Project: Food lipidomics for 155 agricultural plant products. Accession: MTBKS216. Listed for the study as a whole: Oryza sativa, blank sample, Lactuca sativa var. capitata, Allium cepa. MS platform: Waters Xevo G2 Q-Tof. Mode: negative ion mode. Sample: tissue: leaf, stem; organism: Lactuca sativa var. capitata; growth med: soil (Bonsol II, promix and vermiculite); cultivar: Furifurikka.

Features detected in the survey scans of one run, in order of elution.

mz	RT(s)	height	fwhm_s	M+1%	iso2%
951.5316	589	2.2e2	2	-	-
937.5385	589	4.6e2	2	-	-
120.0561	589	2.0e2	1	-	-
729.4213	589	1.7e2	1	-	-
127.0498	590	2.8e2	2	-	-
195.8066	590	1.7e2	2	-	-
670.4554	590	3.8e2	1	-	-
134.0340	590	2.7e2	2	-	-
224.8975	590	2.0e2	2	-	-
144.8836	590	3.0e2	2	-	-
792.4199	590	1.9e2	2	-	-
699.4950	591	4.4e2	1	-	-
756.4447	591	3.4e2	2	-	-
142.8815	591	2.7e2	4	-	-
937.5229	591	3.2e2	2	-	-
734.4645	591	2.4e2	2	-	-
670.4453	592	2.9e2	2	-	-
195.8096	592	2.4e2	5	-	-
320.7154	592	3.6e2	1	-	-
144.8818	592	2.3e2	6	-	-
769.4288	592	3.6e2	1	-	-
106.0418	592	3.0e2	2	-	-
158.9735	592	5.3e2	1	-	-
937.5414	592	2.7e2	4	-	-
182.8411	592	1.7e2	3	-	-
669.4527	593	5.7e2	5	-	-
124.0513	593	2.2e2	3	-	-
939.5298	593	1.6e2	3	-	-
696.4702	593	7.1e2	11	-	-
791.4026	593	3.2e2	2	-	-
144.8855	594	2.7e2	2	-	-
137.0244	594	2.1e2	3	-	-
789.3936	595	3.7e2	1	-	-
322.7111	595	4.0e2	1	-	-
694.4603	595	3.3e2	2	-	-
142.8846	595	3.4e2	2	-	-
139.0055	595	2.2e2	1	-	-
160.8427	595	1.9e2	2	-	-
697.4807	595	5.5e2	3	-	-
815.4054	596	3.0e2	2	-	-
144.8766	596	1.8e2	2	-	-
952.5197	596	1.6e2	1	-	-
756.4633	596	1.9e2	3	-	-
758.4480	597	4.0e2	1	-	-
136.0515	598	2.4e2	2	-	-
320.7179	598	2.1e2	4	-	-
729.4220	598	1.7e2	1	-	-
148.0525	598	1.7e2	1	-	-
697.4865	598	3.8e2	5	-	-
127.0521	598	2.0e2	3	-	-
670.4554	598	1.9e2	2	-	-
753.4172	598	1.6e2	1	-	-
137.0127	598	1.7e2	2	-	-
195.8077	599	2.6e2	2	-	-
221.8433	599	2.4e2	2	-	-
691.4333	599	2.3e2	2	-	-
698.4822	599	2.6e2	1	-	-
139.0075	599	1.9e2	3	-	-
106.0416	601	2.5e2	2	-	-
670.4598	601	3.2e2	2	-	-
769.4263	601	2.7e2	1	-	-
735.4603	601	2.0e2	2	-	-
754.4267	601	1.8e2	2	-	-
320.7170	601	3.3e2	2	-	-
144.8832	602	3.9e2	2	-	-
226.8970	602	1.9e2	3	-	-
698.4773	602	1.9e2	2	-	-
691.4270	602	3.3e2	4	-	-
134.0383	602	2.0e2	1	-	-
122.0353	602	1.8e2	2	-	-
694.4536	603	4.9e2	6	-	-
732.4450	603	2.0e2	2	-	-
195.8087	604	2.8e2	3	-	-
756.4502	604	1.6e2	2	-	-
158.9739	604	2.0e2	2	-	-
669.4519	604	4.4e2	2	-	-
756.4584	604	2.9e2	3	-	-
123.0569	604	2.6e2	6	-	-
793.4393	605	2.4e2	2	-	-
672.4719	606	6.9e2	13	-	-
673.4837	606	3.2e2	3	-	-
182.8363	606	2.6e2	2	-	-
731.4406	606	2.9e2	2	-	-
195.8124	606	2.5e2	2	-	-
696.4715	606	5.5e2	2	-	-
106.0414	606	3.6e2	2	-	-
142.8817	606	2.9e2	1	-	-
146.9687	606	2.0e2	2	-	-
320.7186	607	3.0e2	1	-	-
698.4758	607	2.0e2	2	-	-
124.0504	607	1.9e2	2	-	-
322.7065	607	1.8e2	1	-	-
144.8772	607	3.9e2	3	-	-
691.4438	607	2.1e2	1	-	-
778.4399	608	5.1e2	1	-	-
691.4290	608	3.9e2	1	-	-
199.8071	608	1.9e2	2	-	-
182.8359	608	1.6e2	1	-	-
144.8821	608	3.3e2	2	-	-
146.9631	609	2.5e2	1	-	-
673.4702	609	2.5e2	3	-	-
670.4699	609	1.7e2	1	-	-
757.4473	609	1.7e2	2	-	-
137.0356	609	1.6e2	1	-	-
106.0393	609	2.5e2	3	-	-
226.9015	609	2.0e2	1	-	-
100.9356	610	2.6e2	1	-	-
124.0518	610	2.2e2	2	-	-
791.4332	610	1.6e2	2	-	-
197.8110	610	3.2e2	1	-	-
199.8038	610	2.8e2	1	-	-
938.5132	610	1.9e2	3	-	-
142.8855	610	3.7e2	2	-	-
937.5454	610	2.7e2	3	-	-
756.4484	611	2.9e2	3	-	-
106.0424	611	1.7e2	2	-	-
670.4515	611	2.7e2	2	-	-
939.5459	611	2.6e2	2	-	-
148.0506	611	2.0e2	2	-	-
195.8106	612	2.2e2	2	-	-
146.9660	612	1.9e2	4	-	-
288.7598	612	1.6e2	2	-	-
182.8401	612	2.4e2	3	-	-
758.4583	613	1.6e2	2	-	-
669.4629	613	4.7e2	3	-	-
951.5163	614	2.0e2	2	-	-
793.4328	614	2.2e2	2	-	-
136.0488	614	1.8e2	2	-	-
144.8799	614	2.4e2	2	-	-
816.4112	614	1.5e2	3	-	-
195.8153	615	1.9e2	3	-	-
674.4751	615	1.8e2	2	-	-
756.4365	615	3.3e2	2	-	-
100.9329	615	1.9e2	4	-	-
150.0688	615	1.6e2	2	-	-
794.4233	616	1.9e2	2	-	-
673.4838	616	1.8e2	2	-	-
673.4658	616	2.0e2	3	-	-
756.4611	617	2.7e2	1	-	-
139.0060	617	1.9e2	2	-	-
697.4860	618	6.6e2	8	-	-
698.4714	618	2.2e2	3	-	-
320.7205	618	3.3e2	3	-	-
106.0454	619	2.2e2	1	-	-
756.4502	619	2.4e2	1	-	-
197.8084	619	2.2e2	2	-	-
136.0516	620	2.5e2	2	-	-
673.4731	620	2.5e2	2	-	-
692.4321	620	1.9e2	2	-	-
146.9643	620	1.8e2	2	-	-
672.4729	621	5.5e2	6	-	-
791.4244	621	2.5e2	2	-	-
698.4886	621	1.9e2	2	-	-
673.4685	622	2.6e2	1	-	-
100.9338	622	2.1e2	3	-	-
144.8795	622	2.4e2	3	-	-
691.4292	622	1.8e2	2	-	-
124.0504	622	1.8e2	2	-	-
123.0548	623	4.7e2	1	-	-
769.4381	623	1.7e2	1	-	-
793.4341	623	3.1e2	4	-	-
796.4571	623	2.9e2	2	-	-
164.0842	623	2.5e2	3	-	-
142.8828	623	2.4e2	4	-	-
670.4488	623	2.2e2	4	-	-
694.4532	624	6.5e2	1	-	-
758.4563	624	2.9e2	1	-	-
937.5320	624	4.1e2	3	-	-
136.0536	625	2.0e2	2	-	-
430.6376	625	1.7e2	2	-	-
106.0420	625	3.2e2	5	-	-
761.4352	625	4.0e2	2	-	-
144.8829	625	2.3e2	4	-	-
219.8474	626	1.9e2	2	-	-
729.4218	626	1.7e2	2	-	-
696.4685	626	6.2e2	3	-	-
756.4511	626	2.4e2	4	-	-
199.8073	626	1.6e2	2	-	-
121.0382	627	2.4e2	2	-	-
952.5204	627	2.3e2	3	-	-
134.0346	627	3.1e2	2	-	-
123.0579	627	2.1e2	2	-	-
142.8816	627	1.6e2	4	-	-
322.7193	627	2.7e2	3	-	-
286.7582	627	1.7e2	2	-	-
182.8342	628	2.6e2	1	-	-
124.0503	628	2.3e2	1	-	-
195.8105	628	1.6e2	1	-	-
144.8805	628	5.4e2	2	-	-
694.4510	629	6.8e2	1	-	-
939.5405	629	2.7e2	2	-	-
150.0641	629	1.6e2	2	-	-
763.4296	629	1.6e2	2	-	-
320.7221	629	2.1e2	3	-	-
491.3597	630	2.0e2	1	-	-
734.4652	630	2.5e2	3	-	-
139.0072	630	2.3e2	4	-	-
696.4702	631	7.1e2	1	-	-
670.4437	631	2.0e2	2	-	-
673.4810	631	1.7e2	1	-	-
